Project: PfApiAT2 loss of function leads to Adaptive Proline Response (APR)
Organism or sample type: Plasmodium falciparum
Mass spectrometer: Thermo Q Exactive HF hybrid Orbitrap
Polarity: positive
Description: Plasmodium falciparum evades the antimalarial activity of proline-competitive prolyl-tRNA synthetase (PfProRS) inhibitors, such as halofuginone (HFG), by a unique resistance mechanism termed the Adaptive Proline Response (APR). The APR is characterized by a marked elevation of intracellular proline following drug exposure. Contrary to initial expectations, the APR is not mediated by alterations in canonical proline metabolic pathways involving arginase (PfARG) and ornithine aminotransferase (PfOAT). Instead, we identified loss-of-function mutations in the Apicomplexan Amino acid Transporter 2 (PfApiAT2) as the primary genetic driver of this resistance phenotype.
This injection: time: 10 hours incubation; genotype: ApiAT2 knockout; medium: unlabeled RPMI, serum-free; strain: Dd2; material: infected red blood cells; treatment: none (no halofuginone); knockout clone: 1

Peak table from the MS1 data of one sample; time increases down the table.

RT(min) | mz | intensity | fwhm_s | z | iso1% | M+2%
4.19 | 187.218 | 4.0e5 | 3 | - | - | -
4.20 | 214.180 | 3.5e5 | 14 | - | - | -
4.21 | 648.163 | 2.8e5 | 7 | 1 | 47 | -
4.22 | 214.079 | 2.7e5 | 15 | - | - | -
4.23 | 74.096 | 6.3e5 | 5 | - | - | -
4.23 | 686.158 | 3.5e5 | 4 | 1 | 35 | -
4.23 | 705.181 | 3.5e5 | 5 | - | - | -
4.23 | 651.144 | 2.3e6 | 2 | 1 | 59 | 37
4.23 | 186.213 | 1.3e6 | 6 | - | - | -
4.23 | 338.341 | 6.4e5 | 1 | - | - | -
4.23 | 671.176 | 5.6e5 | 14 | 1 | 44 | -
4.23 | 187.218 | 4.8e5 | 4 | - | - | -
4.23 | 685.148 | 2.8e5 | 4 | - | - | -
4.24 | 651.184 | 1.2e6 | 4 | 1 | 24 | 7
4.24 | 703.184 | 9.2e5 | 5 | 1 | 49 | -
4.24 | 715.062 | 2.6e5 | 2 | - | - | -
4.25 | 74.096 | 6.0e5 | 1 | - | - | -
4.28 | 670.182 | 7.2e5 | 15 | - | - | -
4.28 | 614.180 | 4.5e5 | 16 | - | - | -
4.28 | 74.096 | 6.0e5 | 3 | - | - | -
4.32 | 74.096 | 7.3e5 | 1 | - | - | -
4.32 | 196.126 | 4.0e5 | 13 | - | - | -
4.33 | 80.948 | 5.3e5 | 21 | - | - | -
4.33 | 83.060 | 3.9e5 | 9 | - | - | -
4.35 | 245.076 | 2.5e5 | 15 | - | - | -
4.36 | 214.100 | 2.4e5 | 3 | - | - | -
4.36 | 315.095 | 3.1e5 | 7 | - | - | -
4.36 | 669.179 | 1.7e6 | 17 | - | - | -
4.36 | 298.096 | 1.3e6 | 11 | - | - | -
4.36 | 74.096 | 6.8e5 | 5 | - | - | -
4.36 | 187.218 | 6.4e5 | 7 | - | - | -
4.36 | 133.086 | 2.7e5 | 10 | - | - | -
4.37 | 186.213 | 1.3e6 | 11 | - | - | -
4.37 | 217.104 | 5.9e5 | 11 | - | - | -
4.37 | 89.060 | 3.0e5 | 16 | - | - | -
4.39 | 186.238 | 2.5e5 | 5 | - | - | -
4.40 | 187.218 | 6.7e5 | 2 | - | - | -
4.40 | 186.235 | 3.8e5 | 7 | - | - | -
4.40 | 339.118 | 3.7e5 | 4 | - | - | -
4.41 | 353.047 | 2.7e5 | 7 | - | - | -
4.42 | 74.096 | 6.8e5 | 1 | - | - | -
4.44 | 186.214 | 1.5e6 | 9 | - | - | -
4.45 | 187.218 | 8.7e5 | 4 | - | - | -
4.45 | 550.628 | 3.8e5 | 11 | - | - | -
4.45 | 74.096 | 5.8e5 | 2 | - | - | -
4.46 | 212.074 | 3.1e5 | 8 | - | - | -
4.47 | 214.100 | 2.4e5 | 2 | - | - | -
4.47 | 83.576 | 5.7e5 | 11 | - | - | -
4.47 | 499.056 | 2.8e5 | 5 | - | - | -
4.51 | 86.096 | 4.0e5 | 11 | - | - | -
4.51 | 74.096 | 7.2e5 | 3 | - | - | -
4.51 | 160.022 | 3.2e5 | 29 | - | - | -
4.52 | 83.576 | 6.5e5 | 1 | - | - | -
4.52 | 186.213 | 2.2e6 | 6 | - | - | -
4.52 | 187.218 | 9.1e5 | 3 | - | - | -
4.52 | 82.945 | 2.6e5 | 11 | - | - | -
4.54 | 83.576 | 7.2e5 | 2 | - | - | -
4.54 | 190.071 | 6.5e5 | 9 | - | - | -
4.54 | 334.277 | 3.7e5 | 8 | - | - | -
4.54 | 176.962 | 2.5e5 | 3 | - | - | -
4.55 | 187.218 | 1.0e6 | 2 | - | - | -
4.55 | 80.948 | 5.7e5 | 6 | - | - | -
4.55 | 170.154 | 3.0e5 | 25 | - | - | -
4.55 | 172.060 | 2.8e5 | 9 | - | - | -
4.56 | 186.213 | 2.3e6 | 8 | - | - | -
4.56 | 83.576 | 7.9e5 | 2 | - | - | -
4.56 | 214.079 | 3.2e5 | 23 | - | - | -
4.56 | 522.596 | 2.3e5 | 5 | - | - | -
4.57 | 284.347 | 3.1e5 | 10 | - | - | -
4.58 | 148.060 | 2.6e5 | 5 | - | - | -
4.58 | 141.000 | 1.8e6 | 223 | - | - | -
4.58 | 187.218 | 1.1e6 | 2 | - | - | -
4.58 | 130.050 | 1.0e6 | 10 | - | - | -
4.60 | 139.050 | 1.1e6 | 7 | - | - | -
4.62 | 187.218 | 1.2e6 | 2 | - | - | -
4.62 | 220.081 | 5.7e5 | 10 | - | - | -
4.62 | 625.516 | 3.3e5 | 3 | - | - | -
4.62 | 186.213 | 2.4e6 | 7 | - | - | -
4.62 | 338.049 | 6.8e5 | 3 | - | - | -
4.62 | 159.030 | 4.8e5 | 27 | - | - | -
4.62 | 186.202 | 3.6e5 | 6 | - | - | -
4.63 | 600.506 | 4.9e5 | 3 | - | - | -
4.63 | 597.487 | 2.9e5 | 3 | 1 | 50 | -
4.63 | 187.218 | 1.2e6 | 1 | - | - | -
4.63 | 86.096 | 5.9e5 | 6 | - | - | -
4.64 | 184.206 | 3.7e5 | 2 | - | - | -
4.65 | 599.503 | 1.1e6 | 3 | - | - | -
4.65 | 601.519 | 2.0e6 | 4 | 1 | 35 | -
4.65 | 603.534 | 1.6e6 | 5 | - | - | -
4.65 | 362.341 | 6.6e5 | 8 | - | - | -
4.65 | 298.346 | 3.4e5 | 3 | - | - | -
4.65 | 332.330 | 5.3e5 | 6 | - | - | -
4.66 | 187.218 | 1.2e6 | 2 | - | - | -
4.66 | 186.240 | 2.4e5 | 1 | - | - | -
4.67 | 575.502 | 6.1e5 | 5 | 1 | 47 | -
4.67 | 573.486 | 2.9e5 | 3 | - | - | -
4.67 | 604.537 | 8.8e5 | 5 | - | - | -
4.67 | 340.046 | 7.1e5 | 4 | - | - | -
4.67 | 242.284 | 6.8e5 | 3 | - | - | -
4.67 | 577.517 | 4.0e5 | 4 | - | - | -
